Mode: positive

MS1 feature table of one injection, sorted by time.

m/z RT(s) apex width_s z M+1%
573.514 1045 2.6e1 3 - -
533.493 1045 2.0e1 6 - -
514.526 1045 2.0e1 3 - -
770.771 1045 1.4e1 5 - -
257.143 1045 9.1e0 5 - -
658.634 1045 3.6e1 5 1 56
510.499 1045 3.4e1 5 - -
413.280 1045 2.8e1 5 - -
714.682 1045 2.3e1 6 - -
498.506 1045 2.0e1 2 - -
616.583 1046 4.2e1 7 - -
561.512 1046 3.0e1 8 - -
665.672 1046 2.7e1 9 - -
643.580 1046 2.3e1 10 - -
525.515 1046 2.0e1 6 - -
102.092 1046 1.9e1 5 - -
129.992 1046 1.8e1 7 - -
497.499 1046 1.5e1 3 - -
197.984 1046 1.3e1 4 - -
713.675 1046 1.2e1 5 - -
470.478 1046 1.1e1 4 - -
441.306 1046 1.1e1 4 - -
605.589 1046 3.9e1 9 - -
574.541 1046 3.8e1 7 - -
589.555 1046 3.2e1 5 - -
559.494 1046 2.1e1 6 - -
476.426 1046 1.0e1 4 - -
562.545 1047 4.2e1 4 - -
684.648 1047 2.5e1 6 - -
492.457 1047 2.0e1 4 - -
555.574 1047 2.0e1 5 - -
748.708 1047 1.9e1 3 - -
105.959 1047 1.4e1 7 - -
529.468 1047 1.1e1 4 - -
609.623 1047 4.2e1 3 - -
182.196 1047 3.9e1 5 - -
512.526 1047 3.0e1 9 - -
544.510 1047 1.4e1 3 - -
584.599 1048 3.5e1 7 - -
651.669 1048 3.4e1 8 - -
265.971 1048 3.1e1 6 - -
518.468 1048 2.0e1 6 - -
625.537 1048 1.8e1 6 - -
484.506 1048 1.6e1 8 - -
505.456 1048 1.4e1 6 - -
639.553 1048 1.3e1 4 - -
548.520 1048 4.1e1 6 - -
551.556 1048 3.1e1 4 - -
539.544 1048 3.0e1 5 - -
537.530 1048 2.8e1 4 - -
158.970 1048 2.7e1 5 - -
645.618 1048 2.5e1 7 - -
527.543 1048 1.6e1 5 - -
565.554 1049 4.2e1 7 - -
704.708 1049 4.2e1 4 - -
605.576 1049 3.9e1 4 - -
567.569 1049 3.6e1 7 - -
546.512 1049 3.0e1 4 - -
668.637 1049 2.7e1 6 - -
689.687 1049 2.1e1 3 - -
519.456 1049 1.4e1 6 - -
600.561 1049 2.9e1 6 - -
583.596 1049 2.9e1 8 - -
626.672 1049 2.0e1 9 - -
149.940 1049 1.2e1 6 - -
666.687 1050 3.9e1 4 - -
628.585 1050 3.2e1 11 - -
215.135 1050 2.0e1 4 - -
234.971 1050 9.1e0 4 - -
551.543 1050 3.4e1 9 - -
443.343 1050 2.3e1 2 - -
683.624 1050 1.8e1 4 - -
611.527 1050 1.6e1 6 - -
591.563 1051 4.4e1 3 - -
593.591 1051 4.1e1 5 - -
616.573 1051 3.5e1 5 - -
575.534 1051 3.4e1 8 - -
525.530 1051 2.3e1 3 - -
129.997 1051 1.9e1 6 - -
714.667 1051 1.6e1 6 - -
749.742 1051 9.1e0 5 - -
642.601 1051 2.8e1 2 - -
575.546 1051 2.8e1 8 - -
506.470 1051 2.1e1 6 - -
627.552 1051 1.7e1 5 - -
638.671 1052 4.3e1 5 - -
607.594 1052 4.2e1 6 - -
574.536 1052 4.0e1 3 - -
413.277 1052 3.0e1 3 - -
691.687 1052 2.9e1 4 - -
570.478 1052 2.2e1 6 - -
556.482 1052 1.3e1 5 - -
522.507 1052 3.2e1 7 - -
597.630 1052 2.1e1 9 - -
571.497 1052 2.0e1 7 - -
754.746 1052 1.3e1 4 - -
170.104 1052 1.2e1 6 - -
536.524 1053 4.4e1 7 - -
524.529 1053 4.2e1 13 - -
577.550 1053 3.8e1 9 - -
493.445 1053 1.3e1 3 - -
633.613 1053 3.7e1 11 - -
603.564 1053 3.5e1 10 - -
716.688 1053 3.2e1 4 - -
645.598 1053 2.9e1 4 - -
584.616 1053 2.9e1 8 - -
498.505 1053 2.7e1 6 - -
575.411 1053 1.8e1 4 - -
484.496 1053 1.6e1 7 - -
543.573 1053 1.0e1 5 - -
546.506 1054 2.9e1 5 - -
673.646 1054 2.2e1 5 - -
558.489 1054 1.5e1 6 - -
503.436 1054 9.1e0 4 - -
573.522 1054 2.9e1 5 - -
217.114 1054 2.4e1 5 - -
517.452 1054 1.4e1 7 - -
513.535 1054 9.5e0 6 - -
587.536 1055 2.3e1 5 - -
663.657 1055 2.3e1 3 - -
406.340 1055 1.7e1 7 - -
545.478 1055 1.4e1 4 - -
147.935 1055 1.1e1 6 - -
553.559 1055 3.5e1 11 - -
217.105 1055 2.0e1 5 - -
112.115 1055 1.1e1 7 - -
665.657 1056 3.1e1 3 - -
145.994 1056 2.7e1 3 - -
549.516 1056 2.7e1 4 - -
601.551 1056 2.3e1 6 - -
401.943 1056 2.6e1 5 - -
304.980 1056 1.5e1 10 - -
197.984 1056 1.2e1 3 - -
678.693 1057 4.2e1 5 - -
510.515 1057 2.3e1 4 - -
469.931 1057 4.3e1 7 - -
644.614 1057 4.2e1 3 - -
635.636 1057 3.5e1 16 - -
544.486 1057 1.3e1 3 - -
809.860 1058 2.0e1 5 - -
568.583 1058 3.9e1 5 - -
630.587 1058 3.7e1 3 - -
623.625 1058 3.2e1 4 - -
609.635 1058 2.8e1 3 - -
870.782 1058 2.4e1 6 - -
611.641 1058 2.4e1 3 - -
102.096 1058 1.6e1 5 - -
970.700 1058 1.2e1 3 - -
440.957 1058 1.1e1 3 - -
674.660 1059 4.4e1 14 - -
548.514 1059 3.2e1 2 - -
304.991 1059 1.5e1 6 - -
1113.758 1059 9.1e0 5 - -
690.686 1059 4.2e1 11 - -
574.538 1059 3.6e1 9 - -
838.841 1059 3.5e1 7 - -
462.861 1059 1.2e1 4 - -
565.547 1060 3.7e1 5 - -
603.568 1060 3.2e1 7 - -
877.842 1060 2.1e1 5 - -
573.513 1060 2.1e1 4 - -
773.834 1060 1.9e1 5 - -
742.706 1060 1.4e1 5 - -
736.685 1060 1.4e1 4 - -
903.755 1060 1.0e1 4 - -
551.532 1061 3.0e1 3 - -
570.616 1061 2.0e1 3 - -
614.566 1061 3.4e1 8 - -
704.700 1061 3.2e1 3 - -
645.606 1061 2.5e1 6 - -
569.586 1061 2.5e1 4 - -
506.478 1061 1.8e1 3 - -
514.545 1061 1.4e1 4 - -
576.939 1061 7.1e0 5 - -
524.524 1062 3.5e1 8 - -
129.992 1062 3.2e1 16 - -
549.530 1062 2.7e1 5 - -
656.608 1062 2.5e1 5 - -
496.497 1062 2.5e1 5 - -
571.505 1062 2.5e1 5 - -
242.930 1062 1.5e1 10 - -
541.451 1062 1.2e1 5 - -
809.873 1062 2.3e1 4 - -
542.571 1062 2.2e1 7 - -
977.808 1062 1.2e1 3 - -
587.523 1063 3.8e1 6 - -
567.566 1063 3.4e1 4 - -
617.596 1063 3.4e1 6 - -
640.587 1063 3.1e1 6 - -
670.631 1063 2.9e1 6 - -
715.694 1063 1.9e1 4 - -
748.739 1063 1.8e1 3 - -
724.743 1063 1.4e1 5 - -
498.507 1063 2.7e1 6 - -
539.540 1063 2.6e1 7 - -
546.510 1063 2.6e1 4 - -
684.656 1063 2.1e1 5 - -
301.151 1063 8.1e0 4 - -
688.672 1064 3.8e1 5 - -
661.649 1064 2.9e1 6 - -
510.507 1064 2.8e1 5 - -
655.623 1064 2.8e1 3 - -
585.517 1064 2.5e1 3 - -
715.681 1064 1.7e1 5 - -
545.487 1064 1.7e1 7 - -
745.709 1064 1.4e1 6 - -
630.596 1064 4.2e1 8 - -
526.527 1064 3.8e1 7 - -
631.604 1064 3.7e1 6 - -
401.956 1064 3.3e1 4 - -
528.564 1064 1.9e1 3 - -
720.726 1064 1.7e1 5 - -
217.112 1064 1.6e1 4 - -
569.865 1064 1.5e1 5 - -
537.520 1065 3.4e1 5 - -
617.573 1065 3.2e1 5 - -
714.692 1065 2.6e1 7 - -
359.244 1065 1.3e1 3 - -
568.591 1065 4.2e1 4 - -
605.585 1065 3.8e1 5 - -
561.520 1065 3.3e1 9 - -
601.544 1065 3.2e1 7 - -
621.613 1066 4.2e1 3 - -
629.576 1066 3.5e1 4 - -
682.639 1066 2.3e1 6 - -
493.470 1066 1.1e1 3 - -
757.741 1066 1.1e1 3 - -
649.635 1067 4.4e1 3 - -
603.561 1067 3.0e1 3 - -
145.988 1067 2.6e1 8 - -
464.426 1067 8.1e0 5 - -
102.036 1069 3.3e1 3 - -
244.896 1070 4.1e1 4 - -
103.510 1070 4.1e1 2 - -
124.965 1070 3.7e1 3 - -
705.589 1070 1.5e1 4 - -
156.992 1070 4.3e1 4 - -
180.995 1071 2.1e1 4 - -
163.999 1071 2.4e1 7 - -
508.709 1071 1.3e1 3 - -
387.811 1072 2.3e1 3 - -
167.990 1072 1.7e1 5 - -
379.781 1073 9.1e0 5 - -
214.900 1073 2.4e1 3 - -
348.799 1073 2.3e1 5 - -
506.726 1073 8.1e0 4 - -
211.897 1074 1.0e1 4 - -
293.862 1074 3.4e1 5 - -
156.972 1075 2.9e1 8 - -
100.017 1075 1.3e1 7 - -
183.991 1076 3.4e1 5 - -
112.959 1076 2.7e1 3 - -
163.994 1076 2.4e1 7 - -
125.970 1076 2.1e1 3 - -
206.435 1076 1.0e1 4 - -
102.510 1076 8.1e0 10 - -
463.735 1076 1.6e1 5 - -
570.715 1076 1.5e1 4 - -
125.475 1076 1.3e1 4 - -
317.927 1076 6.1e0 5 - -
156.976 1077 3.4e1 3 - -
136.466 1077 1.1e1 9 - -
380.812 1077 8.1e0 4 - -
512.834 1077 3.0e1 6 - -
180.998 1077 2.0e1 10 - -
109.027 1077 1.7e1 6 - -
404.803 1078 1.8e1 7 - -
481.741 1078 1.4e1 4 - -
102.017 1078 9.3e0 5 - -
260.881 1078 3.9e1 5 - -
137.989 1078 3.5e1 8 - -
153.001 1078 2.6e1 3 - -
273.899 1078 1.6e1 4 - -
334.802 1078 1.2e1 5 - -
176.973 1078 1.2e1 6 - -
278.902 1079 9.1e0 5 - -
144.989 1079 2.8e1 8 - -
160.981 1079 1.3e1 4 - -
391.276 1079 5.1e0 5 - -
494.811 1080 2.8e1 3 - -
638.660 1080 1.0e1 3 - -
125.470 1080 9.1e0 2 - -
262.866 1081 3.2e1 5 - -
305.912 1081 2.1e1 5 - -
217.865 1081 1.8e1 9 - -
127.464 1081 1.5e1 5 - -
122.968 1081 6.1e0 4 - -
525.725 1081 1.8e1 3 - -
151.963 1081 1.3e1 3 - -
112.968 1082 3.6e1 7 - -
127.460 1082 2.0e1 11 - -
117.967 1082 1.4e1 4 - -
263.875 1082 4.4e1 10 - -
260.889 1082 3.7e1 5 - -
288.902 1082 2.3e1 9 - -
127.972 1082 1.8e1 6 - -
206.438 1082 1.0e1 8 - -
595.652 1082 8.1e0 9 - -
199.022 1082 7.1e0 5 - -
318.800 1083 3.2e1 10 - -
242.888 1083 1.4e1 3 - -
527.738 1084 6.1e0 4 - -
263.871 1084 4.2e1 5 - -
507.730 1084 1.1e1 4 - -
105.962 1084 6.1e0 6 - -
359.802 1084 6.1e0 5 - -
101.967 1084 5.1e0 6 - -
727.564 1084 4.1e0 5 - -
193.932 1085 1.4e1 5 - -
276.900 1085 2.9e1 8 - -
509.724 1085 2.8e1 8 - -
103.959 1085 9.1e0 5 - -
176.978 1085 8.1e0 5 - -
131.977 1086 1.7e1 6 - -
435.730 1086 1.3e1 7 - -
244.877 1086 3.1e1 7 - -
111.527 1086 9.1e0 4 - -
102.016 1086 8.7e0 6 - -
303.892 1087 3.5e1 7 - -
318.805 1087 3.2e1 5 - -
247.878 1087 3.1e1 5 - -
480.727 1087 2.9e1 8 - -
112.965 1087 2.9e1 9 - -
305.906 1087 2.7e1 11 - -
137.967 1087 1.1e1 3 - -
262.869 1088 2.0e1 4 - -
481.740 1088 1.6e1 6 - -
152.994 1088 8.1e0 4 - -
242.893 1088 1.1e1 3 - -
195.919 1088 7.1e0 3 - -
169.980 1089 1.7e1 6 - -
141.002 1090 1.8e1 4 - -
230.895 1090 7.1e0 7 - -
131.935 1091 1.1e1 5 - -
202.020 1091 1.1e1 4 - -
129.962 1091 9.3e0 9 - -
146.974 1091 8.0e0 4 - -
149.954 1092 1.5e1 3 - -
171.997 1092 1.2e1 7 - -
161.982 1092 8.1e0 4 - -
165.456 1092 1.2e1 3 - -
180.990 1092 1.1e1 5 - -
291.865 1092 9.1e0 4 - -
103.954 1092 5.1e0 5 - -
201.013 1093 3.1e1 10 - -
149.960 1093 1.7e1 3 - -
318.797 1093 2.0e1 4 - -
193.931 1093 1.9e1 5 - -
118.949 1094 1.1e1 5 - -
183.989 1095 1.7e1 6 - -
165.452 1095 8.1e0 5 - -
101.970 1095 8.1e0 10 - -
100.014 1095 8.1e0 4 - -
199.421 1095 7.8e0 3 - -
303.894 1095 2.3e1 3 - -
118.944 1095 2.2e1 3 - -
126.971 1095 1.2e1 7 - -
146.940 1095 1.0e1 4 - -
406.801 1096 1.1e1 2 - -
568.712 1096 6.1e0 3 - -
193.927 1096 2.5e1 7 - -
108.967 1096 9.1e0 5 - -
149.955 1097 1.2e1 4 - -
141.001 1097 9.7e0 4 - -
480.710 1097 9.4e0 5 - -
107.072 1097 8.1e0 4 - -
482.712 1097 1.0e1 2 - -
202.015 1098 1.0e1 5 - -
102.951 1098 7.1e0 4 - -
414.755 1098 1.3e1 7 - -
275.888 1098 9.1e0 4 - -
151.959 1099 8.1e0 5 - -
225.893 1099 6.1e0 5 - -
263.870 1100 2.2e1 4 - -
163.949 1100 1.1e1 4 - -
259.894 1100 3.2e1 8 - -
117.942 1100 2.6e1 6 - -
247.869 1101 9.7e0 4 - -
110.026 1102 1.0e1 5 - -
107.958 1102 8.3e0 5 - -
100.935 1102 8.6e0 6 - -
287.897 1103 2.1e1 5 - -
180.994 1103 6.1e0 5 - -
201.010 1104 1.8e1 3 - -
412.798 1104 6.1e0 4 - -
169.980 1104 5.8e0 4 - -
260.912 1104 5.1e0 4 - -
218.872 1105 6.1e0 8 - -
453.787 1106 1.5e1 8 - -
244.866 1106 8.1e0 4 - -
363.802 1106 1.6e1 6 - -
235.871 1106 1.4e1 2 - -
125.973 1106 6.1e0 4 - -
111.024 1107 1.2e1 6 - -
406.780 1107 6.1e0 4 - -
160.990 1108 1.2e1 5 - -
242.891 1108 7.8e0 3 - -
102.016 1108 6.8e0 2 - -
126.986 1108 6.1e0 4 - -
154.970 1109 1.2e1 3 - -
